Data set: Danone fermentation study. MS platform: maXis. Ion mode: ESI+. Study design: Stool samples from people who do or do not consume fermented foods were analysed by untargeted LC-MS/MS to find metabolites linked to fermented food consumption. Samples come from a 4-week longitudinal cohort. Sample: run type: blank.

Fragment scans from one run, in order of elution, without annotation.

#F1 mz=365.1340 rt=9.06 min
m/z	相対強度
365.1365	100
226.9533	17
90.9759	14
184.8900	9
158.9654	8
363.2461	5
320.8771	2
321.8650	2
161.0212	2
308.2896	2
363.1734	2
227.0768	2
160.9752	1
163.0729	1
223.0917	1
243.1005	1
306.1637	1
362.7021	1
244.9602	1
296.9045	1
307.1897	1

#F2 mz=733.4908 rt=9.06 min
m/z	相対強度
733.4919	100
226.9510	81
158.9638	18
430.9143	18
704.4754	16
731.0142	15
710.4935	13
294.9480	12
235.1644	11
362.9342	11
730.5756	11
562.8113	10
184.8866	10
689.4379	10
337.0921	9
264.1803	8
539.5390	8
724.4688	8
525.3749	8
346.7929	7
719.2620	7
175.1385	7
698.2590	7
698.4438	7
699.5070	7
731.3665	7
133.0836	6
431.9229	6
462.7073	6
593.8163	6
729.4863	6
629.2670	6
731.1474	6
243.9436	6
554.8553	6
214.1278	6

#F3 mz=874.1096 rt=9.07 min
m/z	相対強度
874.1075	100
871.1263	13
872.5840	11
226.9492	9
871.6216	7
872.1338	7
872.5002	3
430.9113	3
90.9762	3
233.1779	2
566.8914	2
186.1212	2
786.0111	2
844.5889	2
803.0189	1
175.1372	1
587.5515	1
872.0433	1
158.9614	1
389.2424	1
81.0316	1
200.9529	1
836.7037	1
117.0945	1
737.5213	1
470.3421	1
845.0831	1
235.9516	1
640.9329	1
870.0789	1
242.1857	1
247.8319	1
308.9691	1
734.6410	1
336.9338	1
556.7649	1

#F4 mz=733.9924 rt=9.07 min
m/z	相対強度
733.9946	100
226.9505	29
731.0228	14
158.9635	9
731.5115	9
99.0819	9
731.5605	8
184.8901	8
430.9126	7
698.4471	6
115.0744	6
730.5051	6
87.0450	5
305.1897	5
699.4606	5
635.3480	4
732.0213	4
718.1468	4
324.9032	4
710.9787	4
498.9133	4
710.4946	4
120.9935	4
305.6930	3
371.4048	3
467.8215	3
709.3662	3
731.6867	3
681.4669	3
698.9514	3
227.9485	3
595.8771	3
670.0166	3
293.2057	3
362.9279	3
598.8812	3

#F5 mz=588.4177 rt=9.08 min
m/z	相対強度
158.9653	100
184.8932	95
117.0892	81
226.9524	75
252.8773	55
505.3292	51
562.3910	48
489.3798	47
546.2505	42
585.9171	40
177.1224	39
247.8311	39
82.0399	38
255.1810	37
351.0594	35
283.2581	34
539.0455	34
519.3661	33
555.9321	32
503.3293	31

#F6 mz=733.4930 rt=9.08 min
m/z	相対強度
733.4915	100
731.5155	10
226.9516	9
430.9167	7
731.0206	6
158.9634	6
206.1357	4
710.9875	4
698.4644	4
711.9940	3
421.2331	3
371.2384	3
216.9174	3
185.8906	3
690.4442	3
469.3286	3
90.9773	3
326.8806	3
730.0829	3
253.1444	3
710.4799	3
526.8214	2
619.6337	2
184.8818	2
235.1623	2
323.0459	2
366.2478	2
339.1896	2
99.0786	2
322.2253	2
429.3951	2
730.4993	2
551.3763	2
710.9103	2
158.9443	2

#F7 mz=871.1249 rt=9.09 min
m/z	相対強度
226.9516	100
871.1282	88
867.0565	30
702.8749	29
566.8967	29
390.2573	26
175.1257	26
184.8898	24
213.1092	22
447.2863	21
331.1931	20
430.9138	20
868.6658	19
749.6474	18
869.5822	17
867.7119	17
313.1933	16
862.6360	16
867.6002	16
499.5206	16
503.3287	16
754.7431	16
785.5273	16
829.6436	16
566.8040	15
785.1337	15
835.1849	15
867.5482	15
117.0895	14
158.9695	14
507.6831	14
543.8071	14
554.2739	14
807.2089	14

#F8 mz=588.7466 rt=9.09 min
m/z	相対強度
184.8868	100
252.8806	87
226.9547	70
186.1261	60
354.8956	49
478.7556	46
365.1256	43
575.2742	42
273.1650	38
140.0692	36
216.9269	36
327.3474	35
342.1766	35
352.8005	35
244.1651	34
276.9695	33
525.3656	33
556.3583	31

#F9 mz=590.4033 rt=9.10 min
m/z	相対強度
590.4021	100
587.5489	85
588.5511	37
226.9526	5
588.3804	3
216.9208	3
352.8018	2
252.8823	2
186.1243	2
420.8815	2
158.9668	2
90.9769	2

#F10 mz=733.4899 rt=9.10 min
m/z	相対強度
733.4916	100
158.9642	14
226.9514	12
430.9143	9
157.1215	8
731.5232	8
689.4565	7
99.0771	6
681.4692	6
731.0098	6
710.4791	3
731.5795	3
177.1202	3
264.1824	3
530.8037	3
714.0750	3
498.9005	3
525.3091	3
710.9866	3
710.9389	3
184.8884	2
252.8777	2
397.1198	2
362.9248	2
175.1335	2
326.8759	2
612.8934	2
565.0076	2
322.2254	2
642.4615	2
259.0539	2
584.3965	2
445.2301	2
712.7814	2

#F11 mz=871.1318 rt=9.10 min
m/z	相対強度
226.9529	100
871.1277	82
158.9638	30
117.0928	22
786.0172	22
87.0416	18
175.1340	18
498.8973	17
719.5034	16
867.5809	14
302.2224	13
869.6183	13
200.9498	12
212.0992	12
362.9215	12
456.0007	12
430.9112	12
745.8080	12
90.9801	12
320.8146	12
421.2419	12
216.9171	11
822.5811	11
867.6268	11
336.9254	11
787.5434	11
850.5676	11
465.9130	11
506.6796	11
785.5270	11
679.3571	10
838.5598	10

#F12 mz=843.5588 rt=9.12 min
m/z	相対強度
843.5607	100
841.5839	51
841.9160	29
226.9534	18
840.9006	17
814.5276	15
841.2368	13
820.5417	13
841.6909	11
821.0621	10
821.5692	10
822.2408	10
841.4632	8
158.9670	7
284.8121	7
841.0753	7
258.1627	7
117.0898	6
841.5308	6
842.0049	6
467.9195	6
371.8040	5
317.2028	5
792.0305	5
438.2893	5
252.8788	5
764.8712	5
841.3549	5
827.0941	5
371.2397	5
404.9890	5
595.8786	5
814.9599	5
822.5748	4
840.5380	4
469.9170	4

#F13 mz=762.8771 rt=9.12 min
m/z	相対強度
226.9506	100
117.0922	69
762.8765	54
430.9150	54
737.5101	53
325.2181	52
467.3079	46
505.3338	44
496.3314	43
352.8013	40
363.9178	38
661.4608	37
380.2470	35
583.3912	34
496.8324	32
733.9941	30
216.9260	29
760.5825	28
624.7504	27
497.3326	27
157.1014	27
744.4916	26
757.5447	25
679.4655	24
718.4434	24

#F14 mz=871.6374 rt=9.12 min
m/z	相対強度
871.6293	100
226.9483	51
850.0849	31
117.0921	25
734.6533	24
362.9225	23
200.9467	22
331.2003	22
157.1022	22
158.9637	21
294.9356	21
845.3824	20
330.2130	20
867.5785	20
634.8793	19
184.8923	18
566.8804	17
822.8885	17
856.1652	16
81.0314	16
784.6543	16
865.5845	16
868.2382	16
446.7125	15
854.6071	15
869.6754	15
869.7472	15
402.8739	15
469.2730	15
584.3908	15
720.4980	15
239.1428	15
275.0236	15

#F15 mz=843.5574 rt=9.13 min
m/z	相対強度
843.5605	100
841.5756	21
841.9180	12
841.2299	10
841.6805	9
841.0764	8
226.9511	8
820.5607	7
840.8964	5
821.0587	4
87.0438	4
814.5242	4
821.5537	3
200.9543	3
840.9805	3
839.5790	3
840.2563	2
258.1634	2
764.8745	2
169.0494	2
791.5377	2
158.9611	2
708.7224	2
765.1829	2
809.7488	2
840.6077	2
806.8473	2
590.4266	2
780.5731	2
148.9851	2
839.9549	2
139.0767	1
679.7500	1

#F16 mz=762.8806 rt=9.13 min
m/z	相対強度
762.8743	100
226.9500	84
101.0713	63
467.3125	48
115.0749	43
252.8739	39
363.9214	37
286.8563	35
313.1979	29
556.7800	27
679.4758	26
621.4163	26
733.9900	26
157.1050	26
362.9147	26
351.2312	24
531.3194	23
99.0825	22
285.8116	22
620.4021	22

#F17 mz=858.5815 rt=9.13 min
m/z	相対強度
858.5856	100
226.9511	26
117.0909	17
184.8897	14
216.9269	9
855.5690	8
447.7128	8
567.8068	8
87.0432	8
556.8543	8
158.9640	8
242.8418	7
836.6400	7
737.4935	6
284.8169	6
320.8725	6
856.0696	6
856.3378	6
258.9361	6
352.7837	6
603.4167	6
607.7940	6
624.8690	6
720.2508	6
802.8682	6
855.0873	6
688.9233	5
836.0733	5
855.7862	5
809.3349	5
835.0543	5
840.9219	5
841.5780	5
581.4207	5
719.8518	5
273.1479	5

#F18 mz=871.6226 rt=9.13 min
m/z	相対強度
871.6237	100
158.9639	75
226.9514	74
566.8860	49
447.2898	44
843.5498	42
200.9487	36
430.9241	33
710.6813	32
498.9041	30
692.6535	30
844.0602	29
867.6804	29
117.0915	28
252.8775	25
389.2514	25
868.5453	23
868.0476	23
547.3566	22
820.5511	22
867.6099	22
271.1514	20
869.6577	20
352.7991	19
851.3901	19
362.9315	18
633.4283	18
763.2751	18
807.2449	18
824.3439	18
176.1401	17
822.0666	17
736.4868	17

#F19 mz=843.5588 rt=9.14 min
m/z	相対強度
843.5595	100
841.5794	21
841.9145	11
841.0736	10
821.0547	7
820.5468	7
840.9081	6
226.9494	5
821.5599	5
841.6646	4
841.2153	3
87.0440	3
764.1747	3
815.0413	2
814.5240	2
822.5498	2
678.6073	2
306.2037	2
184.8860	2
203.1296	2
820.6042	2
840.5911	2
822.0724	1
791.5374	1
415.2280	1
826.5528	1
472.8880	1
540.8963	1
814.6524	1
311.9485	1
636.8621	1
792.0339	1
839.9283	1
820.4611	1
841.8113	1
827.5088	1

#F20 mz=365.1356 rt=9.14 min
m/z	相対強度
365.1357	100
90.9766	17
363.2446	7
158.9660	7
226.9542	7
184.8879	6
243.1041	2
184.1758	2
228.9629	2
198.9348	1
177.9819	1
298.9893	1
316.8606	1
250.8849	1
253.8706	1
163.0016	1
319.1674	1
252.8724	1
294.9030	1
307.1669	1
227.9427	1

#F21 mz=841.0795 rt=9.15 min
m/z	相対強度
821.0622	100
841.0800	67
820.5530	64
702.8674	43
226.9521	40
430.9139	26
821.5478	25
200.9519	24
792.5220	19
822.0593	18
87.0462	18
839.1096	17
243.9399	15
345.7274	14
380.7420	14
439.2950	14
175.1339	14
792.0226	14
821.1982	13
837.0625	13
313.2018	13
241.0994	12
383.2718	12
566.8835	12
372.2437	12
451.2744	12
678.5872	12
676.9116	11
788.9276	11
446.9164	11
784.2097	11

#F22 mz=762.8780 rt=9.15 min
m/z	相対強度
762.8740	100
352.8058	55
226.9517	53
679.4769	49
244.1696	40
727.9768	38
117.0935	37
101.0721	37
727.4709	37
215.1522	36
525.3515	35
320.8669	34
218.9221	31
447.2854	30
505.3336	30
680.4788	30
757.5376	29
430.9105	29
759.5217	28

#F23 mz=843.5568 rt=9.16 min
m/z	相対強度
843.5584	100
841.5801	16
841.0833	9
821.0645	7
841.9158	6
820.5515	4
87.0449	4
840.9104	3
841.2371	3
821.5558	2
841.6669	2
226.9506	2
200.1210	2
791.5259	1
821.5018	1
792.0288	1
839.9147	1
203.1268	1
764.1856	1
822.0579	1
814.5408	1
841.4827	1
764.8753	1
362.9218	1
769.0303	1
822.5846	1
145.0881	1
200.9492	1
840.3295	1
587.5486	1
88.0469	1
822.6758	1

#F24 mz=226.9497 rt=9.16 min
m/z	相対強度
90.9764	100
158.9651	88
167.1834	8
184.2021	5
83.0523	5
189.1153	5
146.0824	4
159.9628	4

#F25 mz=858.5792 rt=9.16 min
m/z	相対強度
858.5740	100
226.9522	24
184.8874	18
856.5977	16
362.9273	15
822.0493	13
854.6070	11
856.1028	11
840.8830	10
835.5903	9
855.0894	9
834.5544	8
643.5485	8
117.0897	8
793.5207	8
271.1827	8
655.0386	7
456.8395	7
660.6298	7
448.8191	7
546.7662	7
216.9216	6
837.8589	6
856.7790	6
233.1716	6
244.1636	6
386.0689	6
803.1970	6
805.5453	6
353.7947	6
420.8837	6
706.1499	6
807.8393	6
242.0567	6
687.0482	6
700.4839	6

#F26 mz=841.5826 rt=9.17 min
m/z	相対強度
841.5802	100
820.5527	49
821.0559	42
821.5570	32
226.9527	29
87.0437	18
791.5387	13
792.0450	10
158.9655	9
798.0507	8
839.6058	8
566.8795	8
764.1977	7
184.8917	7
798.5597	7
838.0645	7
822.5676	7
839.6699	6
352.7924	6
797.5592	6
838.6131	6
702.8600	6
838.9446	6
183.0603	6
203.1268	5
839.9407	5
430.9194	5

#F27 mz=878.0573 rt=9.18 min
m/z	相対強度
874.1068	100
874.6062	42
843.5513	42
875.1129	39
844.0590	37
873.6027	24
844.5559	16
875.6205	14
845.0561	13
875.0442	7
226.9512	5
820.5668	4
873.5412	4
711.6657	4
876.0782	4
874.3171	4
362.9244	3
821.5447	3
90.9772	3
874.4652	3
200.9523	3
821.0637	3
846.0502	3
875.5516	3
162.9933	3
769.1030	3
346.8645	2
711.7040	2
821.5940	2
845.1223	2
864.9668	2
489.7847	2
285.0460	2
712.6729	2
844.4409	2

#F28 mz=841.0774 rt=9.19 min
m/z	相対強度
841.0764	100
820.5507	74
821.0587	46
821.5510	35
226.9509	29
158.9634	15
87.0430	14
566.8857	12
430.9128	11
839.1073	9
702.8530	8
822.0619	8
313.1954	8
838.6031	8
791.5298	7
792.0363	7
839.1732	7
117.0919	7
797.5432	7
837.5662	7
763.5002	7
764.5315	7
204.1317	6
227.9491	6
837.6199	6

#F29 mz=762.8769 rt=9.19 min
m/z	相対強度
762.8758	100
101.0724	88
226.9517	74
505.3304	45
563.3769	44
467.8085	42
757.5381	38
313.2071	34
367.2095	34
158.9642	34
200.9563	33
447.2936	33
525.3565	33
325.2324	32
730.9725	31
720.8517	31
737.5083	31
117.0932	30
267.1826	29
488.8864	29

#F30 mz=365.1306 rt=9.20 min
m/z	相対強度
365.1351	100
90.9770	11
226.9507	8
158.9642	6
184.8900	3
363.2429	2
227.9543	2
243.0977	1
90.9505	1
320.8764	1
101.0739	1
205.8101	1
228.9496	1
296.0597	1
226.8884	1
129.9867	1
363.1892	1
197.9715	1
330.7291	1
91.9783	1
322.9650	1
102.0879	1
172.9840	1
184.8600	1
183.1851	1
304.9849	1
183.9612	1

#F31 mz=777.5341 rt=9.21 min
m/z	相対強度
777.5325	100
643.5262	17
200.9512	11
775.0445	10
773.8552	10
775.5629	10
90.9763	9
226.9488	8
644.5297	7
775.2488	7
759.0231	6
159.0291	6
775.6324	6
90.9629	5
354.8952	5
743.5048	5
773.6109	5
87.0424	5
725.8352	5
742.9354	5
401.0429	5
506.7585	5
762.5143	5
774.3198	5
639.4344	5
323.9163	5
515.8566	5
582.9337	5
336.9274	4
670.0103	4
421.0399	4
432.9372	4
525.3620	4
774.8727	4
773.5236	4

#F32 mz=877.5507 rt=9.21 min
m/z	相対強度
874.1085	100
873.6014	77
843.5579	62
874.6046	60
844.0569	49
875.1054	22
844.5580	19
643.5302	12
711.6832	9
873.0910	8
875.6191	7
845.0565	7
226.9531	7
820.5788	7
262.2543	5
693.6479	5
694.6677	5
158.9645	5
200.9476	4
644.5251	4
856.0323	4
822.5707	4
836.5176	4
319.1485	4
874.4437	4
248.0499	4
311.2927	4
712.6887	4
873.9723	4
156.9882	3
378.8311	3
709.8200	3
437.1794	3
691.0065	3
845.5524	3
874.9927	3

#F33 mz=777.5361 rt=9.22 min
m/z	相対強度
777.5374	100
643.5295	23
774.1997	11
158.9653	11
775.5690	9
775.0511	9
184.8896	8
773.8659	7
337.1260	5
775.6260	5
216.9260	5
200.9541	5
775.1710	5
547.8687	4
447.7061	4
472.9004	4
773.5405	4
226.9512	4
365.2036	4
677.9273	4
720.1937	4
774.8508	4
775.4268	4
390.8711	4
293.7109	4
525.3522	4
205.1065	4
437.0936	4
774.5759	4
756.4899	3
99.0813	3
470.8865	3
506.3602	3
644.5281	3

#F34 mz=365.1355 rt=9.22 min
m/z	相対強度
365.1362	100
90.9767	11
226.9516	8
363.2461	6
158.9639	4
363.1757	2
363.2137	1
231.0947	1
275.8112	1
252.8801	1
243.0954	1
226.9999	1
129.9861	1
218.9267	1
317.2125	1
186.1826	1
362.7353	1
228.9726	1
253.8735	1
320.8589	1
317.1227	1
160.9691	1
218.1376	1
318.8688	1

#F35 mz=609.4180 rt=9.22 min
m/z	相対強度
609.4131	100
337.1012	9
404.9039	7
117.0930	7
157.1066	6
184.8953	5
606.4315	5
563.3702	5
320.7503	5
305.8790	4
447.7305	4
204.1259	4
294.8579	4
389.2602	4
200.1271	4
443.2452	4
262.1736	4
364.2423	4
427.8294	4
438.2713	4
116.0767	4
607.5075	4
459.2985	4
606.7356	4
607.3802	4

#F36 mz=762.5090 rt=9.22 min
m/z	相対強度
762.5181	100
305.8734	20
226.9543	20
157.1250	14
409.2766	13
525.3534	13
438.2864	13
670.4490	12
325.2245	12
641.4427	12
679.4595	11
410.7796	11
101.0684	11
737.5067	10
760.0388	10
738.5120	10
680.4337	10
234.1773	10
284.8196	10
467.7993	10
389.2528	9

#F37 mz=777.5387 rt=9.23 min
m/z	相対強度
777.5377	100
643.5257	14
226.9527	7
773.5167	6
775.0031	6
644.5339	6
99.0823	5
273.1902	5
90.9790	5
354.2137	5
774.5198	5
775.6147	5
774.9233	5
550.3530	4
182.8946	4
336.9318	4
775.5602	4
200.1252	4
216.9197	4
773.8420	4
158.9632	4
342.8817	4
741.9990	4
213.1172	4
614.8572	4
186.8799	3
287.1958	3
641.8314	3
233.1777	3
233.9981	3
736.1448	3
746.1577	3
774.2220	3
184.8900	3
690.5590	3

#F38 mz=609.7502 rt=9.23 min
m/z	相対強度
609.7523	100
200.9534	11
186.1249	9
607.5162	9
158.9647	7
590.0646	7
216.9229	7
226.9491	6
584.4744	6
338.1125	6
244.1578	6
375.2409	6
371.2290	5
519.9063	5
592.1388	5
275.8764	5
331.2069	5
336.9297	5
184.8905	4
321.1868	4
182.9026	4
305.8732	4
473.7996	4
380.2419	4
588.8976	4
590.3842	4

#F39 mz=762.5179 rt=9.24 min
m/z	相対強度
762.5153	100
226.9522	15
267.1835	13
760.0043	11
101.0740	11
525.3587	11
737.5063	10
679.4656	8
758.5081	8
362.9226	7
175.1344	6
293.2085	6
545.3622	6
554.8745	6
157.1189	6
215.1615	6
117.0887	5
438.7935	5
739.5083	5
563.3817	5
621.4270	5

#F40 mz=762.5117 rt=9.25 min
m/z	相対強度
762.5159	100
760.5304	11
739.5206	10
760.0481	9
525.3402	7
175.1376	7
117.0899	6
226.9523	6
505.3399	5
101.0959	5
409.2668	5
438.2903	5
447.2903	5
306.2094	4
554.3707	4
325.2201	4
739.9904	4
215.1493	4
244.1664	4
362.9213	4
621.4252	4
737.5067	4
757.2108	4
371.2385	4
